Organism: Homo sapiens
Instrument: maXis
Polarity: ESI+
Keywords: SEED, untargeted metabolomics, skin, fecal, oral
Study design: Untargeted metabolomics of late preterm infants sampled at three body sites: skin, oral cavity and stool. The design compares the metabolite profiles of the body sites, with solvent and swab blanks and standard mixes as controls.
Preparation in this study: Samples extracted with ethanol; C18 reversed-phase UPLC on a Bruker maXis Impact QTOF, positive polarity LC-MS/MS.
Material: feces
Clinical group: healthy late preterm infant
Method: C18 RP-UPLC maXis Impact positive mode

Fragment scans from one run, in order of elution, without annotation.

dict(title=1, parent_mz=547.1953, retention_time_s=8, mz=np.array([338.1074,337.1040,233.0786]), intensity=np.array([0.20,1.00,0.14]))

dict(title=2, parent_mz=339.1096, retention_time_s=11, mz=np.array([339.1062,337.1035,239.0018,215.0176,209.0258,191.0231,163.0762,149.0612,105.0344]), intensity=np.array([0.05,1.00,0.03,0.03,0.05,0.03,0.32,0.04,0.43]))

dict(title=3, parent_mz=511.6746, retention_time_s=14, mz=np.array([366.1091,365.1051,347.0945,331.0991,263.0596,245.0493,204.0868,186.0750,168.0648,138.0548]), intensity=np.array([0.13,1.00,0.03,0.04,0.05,0.03,0.06,0.03,0.04,0.10]))

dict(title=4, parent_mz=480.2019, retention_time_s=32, mz=np.array([407.0596,215.0237,185.0587,167.0881,166.0857,149.0586,121.0842,120.0813]), intensity=np.array([0.04,0.03,0.03,0.12,0.85,0.08,0.08,1.00]))

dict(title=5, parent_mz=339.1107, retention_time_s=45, mz=np.array([339.1101,337.1035,253.0150,163.0743,149.0124,105.0336]), intensity=np.array([0.05,1.00,0.03,0.26,0.06,0.26]))

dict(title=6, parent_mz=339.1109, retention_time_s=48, mz=np.array([339.1125,337.1053,163.0755,149.0588,105.0341]), intensity=np.array([0.04,1.00,0.33,0.07,0.38]))

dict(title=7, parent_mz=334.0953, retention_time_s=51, mz=np.array([150.0630,149.0594,106.0380,105.0342,86.0970]), intensity=np.array([0.12,1.00,0.03,0.32,0.03]))

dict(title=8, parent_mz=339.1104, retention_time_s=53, mz=np.array([339.1081,337.1037,231.1345,178.0724,163.0751,160.0623,132.1001,132.0668,105.0338,88.0397]), intensity=np.array([0.05,1.00,0.08,0.10,0.26,0.07,0.18,0.10,0.34,0.06]))

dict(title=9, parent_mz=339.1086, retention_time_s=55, mz=np.array([337.1039,231.1341,215.0850,178.0698,163.0753,151.0090,132.1015,132.0647,110.0727,105.0332]), intensity=np.array([1.00,0.07,0.05,0.07,0.34,0.05,0.07,0.06,0.11,0.37]))

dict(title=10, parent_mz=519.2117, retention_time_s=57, mz=np.array([337.1077,206.0986,205.0957,189.0734,188.0700,159.0922,146.0608,144.0798]), intensity=np.array([0.03,0.05,0.28,0.11,1.00,0.05,0.10,0.04]))

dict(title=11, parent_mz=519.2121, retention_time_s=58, mz=np.array([337.1009,206.1006,205.0970,189.0722,188.0700,159.0924,146.0590,144.0804,138.0561,132.0798]), intensity=np.array([0.05,0.02,0.26,0.19,1.00,0.03,0.12,0.06,0.04,0.02]))

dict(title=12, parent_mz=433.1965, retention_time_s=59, mz=np.array([233.0754,229.1234,205.0958,189.0745,188.0702,163.0774,149.0593,147.0658,146.0594,105.0324]), intensity=np.array([0.08,0.06,0.23,0.15,1.00,0.06,0.10,0.05,0.21,0.05]))

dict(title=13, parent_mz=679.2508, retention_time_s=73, mz=np.array([367.1408,366.1391,365.1356,338.1088,337.1038]), intensity=np.array([0.03,0.19,1.00,0.10,0.51]))

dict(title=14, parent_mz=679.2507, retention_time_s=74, mz=np.array([367.1430,366.1384,365.1357,338.1076,337.1047]), intensity=np.array([0.03,0.23,1.00,0.10,0.52]))

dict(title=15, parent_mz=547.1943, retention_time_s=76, mz=np.array([339.1103,338.1085,337.1043,233.0779]), intensity=np.array([0.02,0.22,1.00,0.15]))

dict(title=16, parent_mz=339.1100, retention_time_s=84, mz=np.array([339.1105,337.1051,215.0234,167.0194,163.0752,151.0066,149.0593,149.0119,105.0340]), intensity=np.array([0.04,1.00,0.05,0.03,0.38,0.04,0.08,0.05,0.41]))

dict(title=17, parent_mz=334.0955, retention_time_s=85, mz=np.array([215.0224,197.0116,150.0630,149.0593,105.0339]), intensity=np.array([0.04,0.02,0.09,1.00,0.31]))

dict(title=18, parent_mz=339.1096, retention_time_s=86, mz=np.array([337.1048,215.0217,197.0116,163.0754,150.9853,149.0602,149.0114,105.0340]), intensity=np.array([1.00,0.05,0.05,0.16,0.04,0.04,0.04,0.41]))

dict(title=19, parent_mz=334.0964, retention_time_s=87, mz=np.array([215.0212,150.0635,149.0595,105.0338]), intensity=np.array([0.03,0.13,1.00,0.34]))

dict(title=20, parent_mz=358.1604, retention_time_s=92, mz=np.array([197.1281,163.0741,149.0579,134.0444,129.0663,116.0332,105.0345,88.0405,86.0974,84.0458]), intensity=np.array([0.90,1.00,0.09,0.32,0.41,0.09,0.85,0.14,0.51,0.21]))

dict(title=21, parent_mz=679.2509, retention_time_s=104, mz=np.array([367.1433,366.1388,365.1357,338.1073,337.1045]), intensity=np.array([0.04,0.25,1.00,0.10,0.48]))

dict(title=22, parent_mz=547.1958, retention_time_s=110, mz=np.array([339.1109,338.1076,337.1047,233.0782]), intensity=np.array([0.04,0.17,1.00,0.13]))

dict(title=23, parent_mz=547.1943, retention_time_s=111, mz=np.array([339.1120,338.1079,337.1042,234.0792,233.0781]), intensity=np.array([0.02,0.19,1.00,0.03,0.15]))

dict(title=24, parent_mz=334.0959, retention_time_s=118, mz=np.array([215.0227,150.0626,149.0596,106.0377,105.0342]), intensity=np.array([0.04,0.11,1.00,0.03,0.33]))

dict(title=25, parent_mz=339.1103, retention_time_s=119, mz=np.array([339.1066,337.1038,285.0724,197.1301,163.0754,149.0589,129.0667,105.0343]), intensity=np.array([0.06,1.00,0.03,0.07,0.22,0.07,0.04,0.21]))

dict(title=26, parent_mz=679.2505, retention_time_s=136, mz=np.array([367.1413,366.1381,365.1358,338.1074,337.1044]), intensity=np.array([0.03,0.21,1.00,0.09,0.46]))

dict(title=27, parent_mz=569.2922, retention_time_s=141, mz=np.array([533.2729,389.2259,371.2161,353.2059,324.1991,323.1962,245.1858,230.1400,196.1327,164.1063]), intensity=np.array([0.07,0.09,0.15,0.13,0.20,1.00,0.11,0.07,0.14,0.15]))

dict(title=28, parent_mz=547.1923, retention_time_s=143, mz=np.array([339.1098,338.1086,337.1046,240.1322,233.0771]), intensity=np.array([0.03,0.23,1.00,0.03,0.13]))

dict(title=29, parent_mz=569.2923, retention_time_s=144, mz=np.array([533.2706,389.2275,371.2173,353.2070,324.2002,323.1962,245.1848,230.1382,196.1327,164.1066]), intensity=np.array([0.07,0.15,0.29,0.20,0.22,1.00,0.16,0.11,0.32,0.13]))

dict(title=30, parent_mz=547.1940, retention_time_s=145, mz=np.array([339.1097,338.1077,337.1041,240.1344,234.0788,233.0776]), intensity=np.array([0.03,0.21,1.00,0.02,0.02,0.14]))

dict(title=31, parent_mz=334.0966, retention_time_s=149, mz=np.array([215.0221,150.0628,149.0594,106.0370,105.0341]), intensity=np.array([0.06,0.13,1.00,0.02,0.36]))

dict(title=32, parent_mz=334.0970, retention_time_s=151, mz=np.array([215.0219,150.0626,149.0595,105.0338]), intensity=np.array([0.03,0.10,1.00,0.28]))

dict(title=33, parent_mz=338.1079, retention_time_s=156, mz=np.array([338.1082,317.1061,290.2022,197.1302,183.0773,180.0767,161.0648,110.0693]), intensity=np.array([0.75,0.22,0.31,0.16,1.00,0.24,0.20,0.32]))

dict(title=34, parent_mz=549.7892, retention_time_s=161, mz=np.array([547.3521,339.1107,338.1062,337.1042,302.1345,233.0785,229.1172,227.1012,201.1233,129.1018]), intensity=np.array([0.02,0.03,0.17,1.00,0.03,0.16,0.02,0.02,0.02,0.02]))

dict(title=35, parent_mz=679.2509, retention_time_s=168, mz=np.array([367.1418,366.1385,365.1356,338.1069,337.1049]), intensity=np.array([0.02,0.21,1.00,0.11,0.50]))

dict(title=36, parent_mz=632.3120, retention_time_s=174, mz=np.array([518.2551,517.2506,499.2389,405.1665,404.1674,386.1569,343.2323,342.1295,230.1493,129.1021]), intensity=np.array([0.14,0.50,0.16,0.08,0.38,0.17,0.20,0.08,0.11,1.00]))

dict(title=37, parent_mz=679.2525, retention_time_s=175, mz=np.array([367.1396,366.1387,365.1355,338.1067,337.1042]), intensity=np.array([0.03,0.22,1.00,0.10,0.51]))

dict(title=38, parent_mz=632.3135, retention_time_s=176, mz=np.array([528.3356,518.2540,517.2508,484.3137,441.2892,440.2840,404.1670,396.2582,352.2336,129.1019]), intensity=np.array([0.58,0.25,0.70,0.71,0.24,0.96,0.48,0.90,0.46,1.00]))

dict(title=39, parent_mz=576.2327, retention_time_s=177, mz=np.array([399.1833,381.1797,366.1394,365.1359,338.1103,337.1059,316.1641,314.0989,298.1390,261.1074]), intensity=np.array([0.14,0.11,0.24,1.00,0.17,0.71,0.09,0.08,0.07,0.39]))

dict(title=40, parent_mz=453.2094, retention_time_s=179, mz=np.array([453.2093,451.2154,319.1429,285.0642,275.1068,231.0810,197.0122,105.0334]), intensity=np.array([1.00,0.80,0.02,0.02,0.02,0.02,0.02,0.02]))

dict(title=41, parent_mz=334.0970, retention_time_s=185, mz=np.array([215.0230,197.0118,173.1277,150.0636,149.0595,106.0367,105.0337,86.0973]), intensity=np.array([0.02,0.02,0.04,0.13,1.00,0.03,0.31,0.04]))

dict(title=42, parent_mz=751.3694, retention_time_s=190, mz=np.array([546.2960,545.2931,528.2773,426.2421,366.1384,204.0862,186.0762,168.0666,138.0547,126.0559]), intensity=np.array([0.21,0.74,0.10,0.09,0.40,0.87,0.28,0.59,1.00,0.27]))

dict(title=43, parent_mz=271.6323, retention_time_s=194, mz=np.array([251.0789,249.1162,233.0699,227.1038,207.0538,205.0920,189.0433,181.0383,163.0278,161.0647]), intensity=np.array([0.92,0.65,0.53,0.26,1.00,0.34,0.45,0.49,0.58,0.55]))

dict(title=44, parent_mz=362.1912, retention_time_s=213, mz=np.array([362.1916,359.6776,359.1824,251.0785,207.0545,164.0768,163.0762,133.0856,105.0334,89.0593]), intensity=np.array([0.36,0.12,0.11,0.10,0.11,0.10,1.00,0.08,0.56,0.08]))

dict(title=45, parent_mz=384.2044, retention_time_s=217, mz=np.array([384.2032,381.6979,269.1580,237.0509,184.0760,183.0916,133.0851,130.0639,110.0718,105.0331]), intensity=np.array([1.00,0.23,0.32,0.20,0.32,0.38,0.18,0.48,0.40,0.13]))

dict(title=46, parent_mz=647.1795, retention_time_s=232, mz=np.array([338.1074,337.1043,335.0595,334.0655,333.0624,149.0590]), intensity=np.array([0.14,1.00,0.07,0.19,0.68,0.03]))

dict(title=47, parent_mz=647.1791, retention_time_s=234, mz=np.array([338.1068,337.1044,335.0612,334.0643,333.0623,149.0594]), intensity=np.array([0.12,1.00,0.03,0.10,0.40,0.03]))

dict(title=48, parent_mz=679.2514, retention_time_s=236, mz=np.array([367.1416,366.1387,365.1357,338.1087,337.1040]), intensity=np.array([0.04,0.24,1.00,0.12,0.54]))

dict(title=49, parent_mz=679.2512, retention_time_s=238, mz=np.array([367.1414,366.1384,365.1352,338.1079,337.1046]), intensity=np.array([0.03,0.23,1.00,0.09,0.51]))

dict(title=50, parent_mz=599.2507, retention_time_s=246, mz=np.array([365.1332,302.1217,301.1173,300.1424,299.1384,284.1145,283.1084,256.1112,255.1123,239.1171]), intensity=np.array([0.07,0.19,1.00,0.14,0.61,0.24,0.17,0.10,0.64,0.05]))

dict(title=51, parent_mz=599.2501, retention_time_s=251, mz=np.array([365.1373,302.1212,301.1182,300.1419,299.1386,285.1187,284.1136,283.1072,256.1144,255.1125]), intensity=np.array([0.07,0.16,1.00,0.15,0.77,0.06,0.25,0.14,0.16,0.91]))

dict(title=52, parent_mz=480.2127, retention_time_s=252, mz=np.array([480.2112,453.2221,452.2188,407.0591,393.1989,392.1949,379.1908,285.1220,215.0236,197.0110]), intensity=np.array([0.44,0.26,1.00,0.09,0.07,0.28,0.07,0.07,0.07,0.08]))

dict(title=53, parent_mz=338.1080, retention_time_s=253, mz=np.array([338.1069,215.0176,197.0119,149.0605,105.0340]), intensity=np.array([1.00,0.11,0.20,0.10,0.21]))

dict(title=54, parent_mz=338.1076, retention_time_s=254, mz=np.array([338.1067,215.0226,193.0156,105.0353]), intensity=np.array([1.00,0.35,0.16,0.15]))

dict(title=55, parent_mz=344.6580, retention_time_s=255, mz=np.array([184.0744,164.0786,163.0754,156.0802,136.0764,130.0640,110.0719,107.0491,106.0369,105.0338]), intensity=np.array([0.08,0.12,0.79,0.05,0.04,0.09,0.11,0.09,0.09,1.00]))

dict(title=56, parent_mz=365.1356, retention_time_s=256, mz=np.array([365.1336,363.2084,285.0671,243.0937,105.0349]), intensity=np.array([1.00,0.05,0.05,0.06,0.14]))

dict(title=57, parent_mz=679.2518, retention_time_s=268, mz=np.array([366.1391,365.1358,338.1063,337.1045]), intensity=np.array([0.25,1.00,0.12,0.47]))

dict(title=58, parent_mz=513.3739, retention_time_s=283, mz=np.array([370.2408,337.1074,301.2532,253.1976,215.1777,171.1582,170.1537,163.0756,147.1158,142.9393]), intensity=np.array([0.08,0.03,0.04,0.03,0.03,0.13,1.00,0.03,0.04,0.03]))

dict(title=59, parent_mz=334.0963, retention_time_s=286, mz=np.array([215.0221,197.0096,150.0634,149.0596,105.0340]), intensity=np.array([0.03,0.03,0.09,1.00,0.32]))

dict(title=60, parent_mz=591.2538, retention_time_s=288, mz=np.array([584.2563,583.2533,582.7508,582.2461,581.2393,567.2274,509.2188,297.1238,287.1380,285.1228]), intensity=np.array([0.20,0.51,0.33,1.00,0.36,0.18,0.20,0.22,0.20,0.30]))
